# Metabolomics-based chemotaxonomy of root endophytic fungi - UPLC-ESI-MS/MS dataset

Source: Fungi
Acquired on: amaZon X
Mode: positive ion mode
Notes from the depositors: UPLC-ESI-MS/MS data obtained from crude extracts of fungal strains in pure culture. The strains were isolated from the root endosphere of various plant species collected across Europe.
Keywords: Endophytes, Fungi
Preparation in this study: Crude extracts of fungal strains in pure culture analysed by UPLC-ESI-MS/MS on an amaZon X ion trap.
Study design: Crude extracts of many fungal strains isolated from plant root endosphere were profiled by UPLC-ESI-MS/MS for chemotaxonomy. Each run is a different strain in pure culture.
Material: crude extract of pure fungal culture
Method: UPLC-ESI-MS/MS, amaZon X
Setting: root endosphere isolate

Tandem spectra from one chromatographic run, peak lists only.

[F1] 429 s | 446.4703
| m/z | rel. int. |
|---|---|
| 254.027 | 23 |
| 263.087 | 72 |
| 264.106 | 43 |
| 265.117 | 37 |
| 281.088 | 107 |
| 283.160 | 37 |
| 306.091 | 20 |
| 319.041 | 33 |
| 337.104 | 36 |
| 344.112 | 34 |
| 345.111 | 44 |
| 346.132 | 21 |
| 348.191 | 44 |
| 349.158 | 24 |
| 366.225 | 20 |
| 372.127 | 26 |
| 382.164 | 25 |
| 384.136 | 21 |
| 385.163 | 25 |
| 400.189 | 82 |
| 402.254 | 33 |
| 410.191 | 308 |
| 411.173 | 88 |
| 412.177 | 30 |
| 419.258 | 23 |
| 428.183 | 999 |
| 429.252 | 181 |
| 430.217 | 67 |

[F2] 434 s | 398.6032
| m/z | rel. int. |
|---|---|
| 126.062 | 211 |
| 129.053 | 228 |
| 143.023 | 526 |
| 144.989 | 246 |
| 147.064 | 148 |
| 156.840 | 274 |
| 157.058 | 291 |
| 159.036 | 439 |
| 164.115 | 267 |
| 175.089 | 218 |
| 197.036 | 207 |
| 213.140 | 173 |
| 251.214 | 240 |
| 253.128 | 648 |
| 255.004 | 219 |
| 271.082 | 257 |
| 298.148 | 279 |
| 301.177 | 209 |
| 309.051 | 367 |
| 325.211 | 192 |
| 327.154 | 472 |
| 327.361 | 275 |
| 362.175 | 322 |
| 375.710 | 240 |
| 380.189 | 871 |
| 381.092 | 383 |
| 382.165 | 999 |
| 383.178 | 438 |

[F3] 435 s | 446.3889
| m/z | rel. int. |
|---|---|
| 145.994 | 15 |
| 185.173 | 15 |
| 254.073 | 18 |
| 263.107 | 31 |
| 264.083 | 21 |
| 267.105 | 20 |
| 281.080 | 85 |
| 282.055 | 45 |
| 283.136 | 26 |
| 294.032 | 17 |
| 306.116 | 37 |
| 318.113 | 36 |
| 325.176 | 15 |
| 345.061 | 18 |
| 347.151 | 16 |
| 373.269 | 22 |
| 382.197 | 17 |
| 386.024 | 15 |
| 399.186 | 45 |
| 400.219 | 83 |
| 401.181 | 26 |
| 402.177 | 25 |
| 410.158 | 199 |
| 411.230 | 111 |
| 427.200 | 99 |
| 428.188 | 999 |
| 429.187 | 307 |
| 430.178 | 17 |

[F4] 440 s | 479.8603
| m/z | rel. int. |
|---|---|
| 268.078 | 32 |
| 277.212 | 38 |
| 281.098 | 15 |
| 294.988 | 23 |
| 297.067 | 20 |
| 359.095 | 18 |
| 378.214 | 17 |
| 381.145 | 15 |
| 390.162 | 23 |
| 396.113 | 25 |
| 398.205 | 59 |
| 399.168 | 17 |
| 408.118 | 22 |
| 414.201 | 52 |
| 416.219 | 68 |
| 424.161 | 205 |
| 425.216 | 52 |
| 426.211 | 88 |
| 427.218 | 31 |
| 432.157 | 44 |
| 442.179 | 690 |
| 443.185 | 255 |
| 444.185 | 232 |
| 445.177 | 109 |
| 460.160 | 999 |
| 461.169 | 333 |
| 462.188 | 537 |
| 463.191 | 146 |

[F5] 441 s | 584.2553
| m/z | rel. int. |
|---|---|
| 388.167 | 71 |
| 398.155 | 123 |
| 408.108 | 99 |
| 418.206 | 64 |
| 424.161 | 74 |
| 425.142 | 84 |
| 426.178 | 412 |
| 427.206 | 127 |
| 428.140 | 68 |
| 442.221 | 67 |
| 443.312 | 191 |
| 444.204 | 873 |
| 445.173 | 346 |
| 446.130 | 109 |
| 460.136 | 111 |
| 462.154 | 310 |
| 463.143 | 124 |
| 503.069 | 73 |
| 522.098 | 60 |
| 523.100 | 103 |
| 540.151 | 58 |
| 547.177 | 326 |
| 548.168 | 326 |
| 549.210 | 74 |
| 552.183 | 69 |
| 565.152 | 767 |
| 566.174 | 999 |
| 567.160 | 428 |

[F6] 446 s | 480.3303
| m/z | rel. int. |
|---|---|
| 145.931 | 17 |
| 195.071 | 14 |
| 240.123 | 14 |
| 252.047 | 12 |
| 252.279 | 14 |
| 254.058 | 16 |
| 266.044 | 20 |
| 273.111 | 13 |
| 278.089 | 15 |
| 332.247 | 37 |
| 378.092 | 19 |
| 384.180 | 20 |
| 398.169 | 20 |
| 398.439 | 11 |
| 401.172 | 31 |
| 402.199 | 26 |
| 408.173 | 18 |
| 416.203 | 61 |
| 419.269 | 21 |
| 426.190 | 159 |
| 427.182 | 43 |
| 434.241 | 13 |
| 444.179 | 419 |
| 445.211 | 183 |
| 446.153 | 14 |
| 462.185 | 999 |
| 463.180 | 287 |
| 464.137 | 32 |

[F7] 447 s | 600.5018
| m/z | rel. int. |
|---|---|
| 278.178 | 18 |
| 280.179 | 20 |
| 396.177 | 44 |
| 414.005 | 22 |
| 415.272 | 17 |
| 424.160 | 38 |
| 442.221 | 61 |
| 443.140 | 33 |
| 460.196 | 126 |
| 461.251 | 43 |
| 478.210 | 116 |
| 479.143 | 28 |
| 484.159 | 24 |
| 492.096 | 21 |
| 493.164 | 18 |
| 519.178 | 20 |
| 521.008 | 17 |
| 536.206 | 66 |
| 537.110 | 31 |
| 554.163 | 35 |
| 556.170 | 22 |
| 564.117 | 197 |
| 565.147 | 55 |
| 566.089 | 44 |
| 581.165 | 17 |
| 582.125 | 999 |
| 583.167 | 325 |
| 584.135 | 26 |

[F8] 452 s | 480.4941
| m/z | rel. int. |
|---|---|
| 240.163 | 33 |
| 250.117 | 14 |
| 252.099 | 40 |
| 278.138 | 19 |
| 279.149 | 16 |
| 360.169 | 19 |
| 378.132 | 34 |
| 379.085 | 16 |
| 384.211 | 20 |
| 398.183 | 59 |
| 399.180 | 19 |
| 400.222 | 14 |
| 401.205 | 31 |
| 408.150 | 19 |
| 416.251 | 66 |
| 417.170 | 21 |
| 419.186 | 19 |
| 426.176 | 93 |
| 427.163 | 62 |
| 443.123 | 23 |
| 444.200 | 460 |
| 445.211 | 132 |
| 446.250 | 36 |
| 460.194 | 19 |
| 461.234 | 52 |
| 462.217 | 999 |
| 463.185 | 321 |
| 464.161 | 42 |

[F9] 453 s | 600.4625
| m/z | rel. int. |
|---|---|
| 397.110 | 11 |
| 414.157 | 17 |
| 424.137 | 48 |
| 425.137 | 18 |
| 442.184 | 72 |
| 443.147 | 39 |
| 460.207 | 83 |
| 461.139 | 22 |
| 462.147 | 15 |
| 478.226 | 85 |
| 479.208 | 32 |
| 484.191 | 47 |
| 492.223 | 13 |
| 498.187 | 12 |
| 518.209 | 16 |
| 519.162 | 12 |
| 521.110 | 20 |
| 522.200 | 17 |
| 536.161 | 37 |
| 537.161 | 13 |
| 546.125 | 17 |
| 564.149 | 267 |
| 565.165 | 97 |
| 566.175 | 40 |
| 581.236 | 31 |
| 582.164 | 999 |
| 583.125 | 295 |
| 584.145 | 87 |

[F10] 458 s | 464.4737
| m/z | rel. int. |
|---|---|
| 240.079 | 12 |
| 254.225 | 17 |
| 263.135 | 19 |
| 264.067 | 10 |
| 266.129 | 21 |
| 268.090 | 44 |
| 278.105 | 11 |
| 280.125 | 18 |
| 281.133 | 44 |
| 282.134 | 20 |
| 345.136 | 13 |
| 352.171 | 13 |
| 384.308 | 11 |
| 385.148 | 10 |
| 386.105 | 14 |
| 400.231 | 63 |
| 401.195 | 19 |
| 402.216 | 14 |
| 410.220 | 226 |
| 411.177 | 58 |
| 412.135 | 20 |
| 418.258 | 20 |
| 428.222 | 666 |
| 429.207 | 179 |
| 430.169 | 22 |
| 446.206 | 999 |
| 447.195 | 300 |
| 448.206 | 43 |

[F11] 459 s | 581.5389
| m/z | rel. int. |
|---|---|
| 360.191 | 14 |
| 398.210 | 20 |
| 424.262 | 22 |
| 425.211 | 16 |
| 442.183 | 51 |
| 443.188 | 22 |
| 444.255 | 26 |
| 450.253 | 18 |
| 459.239 | 111 |
| 460.247 | 70 |
| 461.235 | 36 |
| 472.114 | 18 |
| 477.240 | 49 |
| 478.168 | 19 |
| 499.145 | 17 |
| 501.234 | 37 |
| 503.152 | 25 |
| 504.264 | 22 |
| 517.113 | 27 |
| 519.200 | 37 |
| 521.143 | 216 |
| 522.195 | 64 |
| 523.210 | 13 |
| 545.182 | 111 |
| 546.208 | 44 |
| 563.161 | 999 |
| 564.133 | 453 |
| 565.125 | 135 |

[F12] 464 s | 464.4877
| m/z | rel. int. |
|---|---|
| 238.028 | 15 |
| 249.084 | 13 |
| 254.117 | 21 |
| 263.141 | 19 |
| 265.124 | 15 |
| 268.097 | 42 |
| 270.144 | 14 |
| 279.972 | 13 |
| 281.099 | 57 |
| 319.070 | 15 |
| 320.076 | 26 |
| 346.159 | 17 |
| 352.208 | 13 |
| 384.024 | 17 |
| 385.203 | 14 |
| 400.137 | 31 |
| 400.313 | 13 |
| 401.243 | 15 |
| 410.193 | 154 |
| 411.170 | 66 |
| 412.163 | 25 |
| 428.191 | 566 |
| 429.166 | 186 |
| 430.291 | 28 |
| 445.266 | 21 |
| 446.182 | 999 |
| 447.200 | 372 |
| 448.114 | 32 |

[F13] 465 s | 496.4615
| m/z | rel. int. |
|---|---|
| 240.078 | 59 |
| 251.052 | 67 |
| 252.068 | 88 |
| 278.084 | 85 |
| 332.153 | 77 |
| 386.154 | 77 |
| 396.178 | 105 |
| 397.169 | 62 |
| 398.118 | 58 |
| 408.183 | 122 |
| 412.133 | 136 |
| 414.163 | 163 |
| 415.184 | 74 |
| 416.174 | 71 |
| 424.181 | 193 |
| 432.178 | 204 |
| 442.158 | 353 |
| 443.206 | 141 |
| 445.188 | 91 |
| 450.178 | 428 |
| 451.179 | 105 |
| 460.190 | 565 |
| 461.139 | 242 |
| 462.091 | 54 |
| 477.177 | 124 |
| 478.188 | 999 |
| 479.168 | 249 |
| 480.117 | 53 |

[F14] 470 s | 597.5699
| m/z | rel. int. |
|---|---|
| 278.132 | 41 |
| 376.225 | 34 |
| 398.172 | 32 |
| 399.168 | 31 |
| 415.262 | 35 |
| 424.131 | 74 |
| 425.118 | 67 |
| 442.110 | 209 |
| 443.222 | 119 |
| 460.217 | 312 |
| 461.235 | 95 |
| 478.191 | 228 |
| 479.206 | 57 |
| 501.214 | 43 |
| 518.130 | 30 |
| 519.191 | 72 |
| 519.932 | 26 |
| 520.261 | 38 |
| 536.243 | 26 |
| 537.238 | 128 |
| 538.182 | 29 |
| 561.189 | 597 |
| 562.195 | 184 |
| 563.238 | 77 |
| 578.166 | 36 |
| 579.164 | 999 |
| 580.167 | 403 |
| 581.159 | 111 |

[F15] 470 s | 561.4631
| m/z | rel. int. |
|---|---|
| 378.108 | 21 |
| 396.134 | 22 |
| 398.225 | 27 |
| 424.213 | 29 |
| 426.209 | 44 |
| 427.237 | 22 |
| 442.174 | 228 |
| 443.142 | 91 |
| 444.235 | 289 |
| 445.224 | 89 |
| 458.205 | 22 |
| 474.173 | 46 |
| 480.156 | 22 |
| 482.148 | 37 |
| 483.282 | 27 |
| 497.151 | 34 |
| 498.131 | 31 |
| 499.199 | 91 |
| 500.053 | 24 |
| 515.164 | 155 |
| 516.093 | 41 |
| 517.150 | 113 |
| 525.126 | 240 |
| 526.164 | 111 |
| 527.105 | 49 |
| 543.129 | 999 |
| 544.104 | 373 |
| 545.127 | 111 |

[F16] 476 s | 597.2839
| m/z | rel. int. |
|---|---|
| 252.025 | 21 |
| 376.145 | 23 |
| 396.164 | 14 |
| 397.163 | 14 |
| 406.110 | 17 |
| 407.075 | 15 |
| 414.140 | 23 |
| 424.169 | 54 |
| 425.325 | 18 |
| 426.202 | 20 |
| 442.199 | 231 |
| 443.209 | 56 |
| 444.204 | 33 |
| 446.313 | 18 |
| 450.100 | 17 |
| 460.203 | 580 |
| 461.185 | 193 |
| 462.184 | 36 |
| 478.162 | 999 |
| 479.192 | 295 |
| 480.200 | 43 |
| 496.136 | 46 |
| 561.160 | 59 |
| 562.264 | 40 |
| 563.162 | 15 |
| 578.055 | 29 |
| 579.190 | 193 |
| 580.167 | 93 |

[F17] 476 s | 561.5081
| m/z | rel. int. |
|---|---|
| 398.189 | 52 |
| 424.123 | 31 |
| 426.196 | 54 |
| 427.227 | 43 |
| 442.221 | 249 |
| 442.933 | 31 |
| 443.188 | 69 |
| 444.138 | 195 |
| 445.185 | 76 |
| 472.159 | 29 |
| 480.208 | 48 |
| 483.253 | 35 |
| 484.160 | 49 |
| 488.097 | 35 |
| 497.215 | 47 |
| 499.176 | 72 |
| 500.168 | 61 |
| 515.149 | 139 |
| 516.120 | 52 |
| 517.167 | 111 |
| 518.153 | 83 |
| 525.092 | 194 |
| 526.188 | 118 |
| 527.134 | 90 |
| 542.250 | 70 |
| 543.121 | 999 |
| 544.113 | 390 |
| 545.182 | 112 |

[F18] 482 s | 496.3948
| m/z | rel. int. |
|---|---|
| 251.156 | 15 |
| 256.075 | 87 |
| 257.057 | 13 |
| 269.196 | 21 |
| 277.089 | 16 |
| 287.097 | 31 |
| 296.088 | 30 |
| 360.228 | 12 |
| 368.169 | 13 |
| 396.153 | 63 |
| 397.276 | 26 |
| 398.263 | 16 |
| 399.192 | 14 |
| 414.192 | 95 |
| 415.274 | 17 |
| 424.189 | 120 |
| 425.174 | 53 |
| 432.168 | 67 |
| 433.197 | 17 |
| 442.184 | 440 |
| 443.239 | 143 |
| 444.147 | 31 |
| 460.194 | 643 |
| 461.185 | 290 |
| 462.112 | 14 |
| 478.178 | 999 |
| 479.159 | 376 |
| 480.151 | 73 |

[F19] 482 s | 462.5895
| m/z | rel. int. |
|---|---|
| 240.057 | 21 |
| 263.126 | 30 |
| 264.128 | 44 |
| 266.092 | 19 |
| 268.108 | 55 |
| 279.078 | 21 |
| 281.108 | 37 |
| 292.107 | 23 |
| 334.121 | 28 |
| 360.266 | 22 |
| 362.064 | 20 |
| 383.233 | 25 |
| 398.223 | 54 |
| 399.233 | 26 |
| 400.131 | 52 |
| 402.288 | 31 |
| 408.165 | 21 |
| 410.185 | 202 |
| 416.156 | 34 |
| 419.216 | 28 |
| 425.219 | 25 |
| 426.197 | 307 |
| 427.194 | 104 |
| 428.196 | 620 |
| 443.239 | 149 |
| 444.213 | 999 |
| 445.195 | 301 |
| 446.189 | 983 |

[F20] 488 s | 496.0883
| m/z | rel. int. |
|---|---|
| 279.134 | 15 |
| 398.215 | 42 |
| 399.176 | 23 |
| 408.202 | 14 |
| 416.219 | 17 |
| 417.154 | 10 |
| 426.219 | 324 |
| 427.215 | 110 |
| 428.272 | 28 |
| 432.206 | 12 |
| 442.163 | 17 |
| 444.204 | 965 |
| 445.193 | 308 |
| 446.196 | 74 |
| 447.202 | 14 |
| 458.178 | 17 |
| 460.171 | 50 |
| 461.177 | 14 |
| 462.198 | 999 |
| 462.719 | 12 |
| 463.190 | 332 |
| 463.705 | 16 |
| 464.196 | 72 |
| 476.183 | 206 |
| 477.187 | 78 |
| 478.188 | 106 |
| 479.128 | 16 |

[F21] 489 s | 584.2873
| m/z | rel. int. |
|---|---|
| 278.047 | 14 |
| 396.185 | 30 |
| 400.172 | 16 |
| 406.151 | 15 |
| 414.170 | 31 |
| 424.189 | 56 |
| 425.153 | 21 |
| 428.218 | 75 |
| 429.200 | 22 |
| 442.173 | 207 |
| 443.169 | 45 |
| 460.194 | 283 |
| 461.214 | 92 |
| 462.182 | 15 |
| 464.173 | 15 |
| 478.196 | 147 |
| 479.215 | 48 |
| 505.105 | 16 |
| 506.207 | 17 |
| 512.103 | 17 |
| 523.174 | 21 |
| 530.174 | 37 |
| 531.154 | 16 |
| 548.170 | 302 |
| 549.197 | 103 |
| 566.138 | 999 |
| 567.130 | 355 |
| 568.112 | 65 |

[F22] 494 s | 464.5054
| m/z | rel. int. |
|---|---|
| 172.040 | 16 |
| 213.159 | 11 |
| 227.166 | 11 |
| 237.125 | 24 |
| 252.076 | 14 |
| 255.035 | 18 |
| 264.126 | 11 |
| 266.059 | 13 |
| 268.104 | 14 |
| 273.142 | 14 |
| 304.078 | 12 |
| 306.124 | 14 |
| 400.271 | 13 |
| 410.180 | 98 |
| 411.275 | 22 |
| 412.242 | 19 |
| 419.179 | 11 |
| 420.221 | 11 |
| 427.171 | 40 |
| 428.192 | 380 |
| 429.245 | 122 |
| 429.780 | 11 |
| 430.226 | 172 |
| 431.232 | 27 |
| 445.216 | 80 |
| 446.214 | 999 |
| 447.237 | 300 |
| 448.193 | 55 |

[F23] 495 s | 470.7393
| m/z | rel. int. |
|---|---|
| 152.058 | 41 |
| 262.169 | 15 |
| 277.217 | 11 |
| 319.165 | 14 |
| 328.173 | 19 |
| 340.214 | 10 |
| 346.114 | 22 |
| 348.208 | 11 |
| 358.112 | 10 |
| 416.237 | 10 |
| 434.246 | 103 |
| 435.278 | 30 |
| 436.265 | 146 |
| 452.289 | 999 |
| 453.278 | 355 |
| 454.273 | 436 |

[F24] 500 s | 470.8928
| m/z | rel. int. |
|---|---|
| 152.016 | 26 |
| 176.085 | 10 |
| 241.232 | 13 |
| 267.168 | 15 |
| 285.154 | 16 |
| 328.136 | 25 |
| 332.210 | 22 |
| 334.186 | 13 |
| 340.168 | 14 |
| 346.179 | 42 |
| 348.240 | 22 |
| 366.251 | 11 |
| 410.199 | 10 |
| 434.276 | 92 |
| 435.249 | 42 |
| 436.292 | 364 |
| 444.364 | 12 |
| 451.256 | 52 |
| 451.473 | 11 |
| 452.288 | 999 |
| 453.237 | 355 |
| 454.268 | 913 |

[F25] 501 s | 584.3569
| m/z | rel. int. |
|---|---|
| 304.131 | 26 |
| 334.157 | 26 |
| 347.166 | 27 |
| 382.068 | 24 |
| 390.114 | 56 |
| 410.228 | 70 |
| 425.230 | 23 |
| 426.109 | 37 |
| 428.212 | 999 |
| 429.183 | 258 |
| 430.208 | 43 |
| 443.129 | 25 |
| 446.170 | 30 |
| 447.328 | 23 |
| 460.154 | 85 |
| 494.266 | 27 |
| 495.146 | 27 |
| 530.184 | 59 |
| 547.131 | 65 |
| 548.171 | 378 |
| 549.162 | 95 |
| 550.198 | 60 |
| 552.183 | 25 |
| 565.143 | 227 |
| 566.128 | 639 |
| 567.141 | 229 |
| 568.127 | 52 |
| 573.598 | 34 |

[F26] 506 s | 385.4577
| m/z | rel. int. |
|---|---|
| 135.095 | 104 |
| 149.047 | 75 |
| 161.093 | 74 |
| 163.023 | 89 |
| 183.073 | 67 |
| 185.066 | 117 |
| 189.073 | 93 |
| 201.082 | 150 |
| 203.048 | 100 |
| 213.076 | 135 |
| 215.134 | 178 |
| 216.160 | 72 |
| 231.129 | 176 |
| 239.055 | 75 |
| 243.084 | 78 |
| 249.026 | 119 |
| 255.160 | 65 |
| 257.069 | 86 |
| 267.149 | 123 |
| 271.131 | 70 |
| 287.102 | 79 |
| 321.186 | 152 |
| 337.151 | 133 |
| 339.188 | 274 |
| 349.184 | 464 |
| 350.164 | 103 |
| 367.199 | 999 |
| 368.205 | 239 |

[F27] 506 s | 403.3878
| m/z | rel. int. |
|---|---|
| 135.063 | 31 |
| 161.054 | 25 |
| 163.131 | 29 |
| 175.108 | 33 |
| 187.078 | 48 |
| 189.159 | 34 |
| 201.095 | 73 |
| 203.096 | 27 |
| 213.106 | 30 |
| 215.132 | 39 |
| 219.077 | 24 |
| 221.034 | 27 |
| 239.102 | 25 |
| 255.166 | 41 |
| 259.081 | 30 |
| 271.192 | 28 |
| 273.078 | 31 |
| 291.144 | 27 |
| 309.221 | 27 |
| 321.216 | 54 |
| 339.229 | 69 |
| 349.174 | 170 |
| 350.189 | 43 |
| 357.241 | 63 |
| 367.169 | 684 |
| 368.156 | 136 |
| 385.216 | 999 |
| 386.198 | 245 |

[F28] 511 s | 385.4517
| m/z | rel. int. |
|---|---|
| 135.148 | 90 |
| 149.106 | 82 |
| 159.090 | 78 |
| 161.068 | 76 |
| 171.065 | 97 |
| 173.103 | 85 |
| 175.059 | 96 |
| 185.057 | 112 |
| 189.102 | 117 |
| 199.075 | 97 |
| 201.105 | 177 |
| 203.125 | 134 |
| 213.088 | 151 |
| 215.140 | 267 |
| 217.136 | 138 |
| 231.076 | 136 |
| 237.073 | 79 |
| 255.103 | 95 |
| 267.082 | 118 |
| 309.186 | 104 |
| 311.178 | 103 |
| 321.165 | 311 |
| 337.198 | 192 |
| 339.205 | 270 |
| 349.185 | 474 |
| 350.126 | 87 |
| 367.197 | 999 |
| 368.194 | 281 |

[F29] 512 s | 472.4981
| m/z | rel. int. |
|---|---|
| 277.167 | 13 |
| 418.222 | 10 |
| 436.264 | 206 |
| 437.272 | 88 |
| 438.262 | 36 |
| 453.255 | 33 |
| 454.270 | 999 |
| 455.274 | 276 |
| 456.232 | 67 |

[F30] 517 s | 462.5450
| m/z | rel. int. |
|---|---|
| 279.119 | 12 |
| 398.154 | 37 |
| 399.189 | 24 |
| 408.160 | 22 |
| 416.239 | 19 |
| 426.171 | 203 |
| 427.229 | 72 |
| 428.171 | 16 |
| 444.193 | 999 |
| 445.185 | 254 |
| 446.182 | 74 |
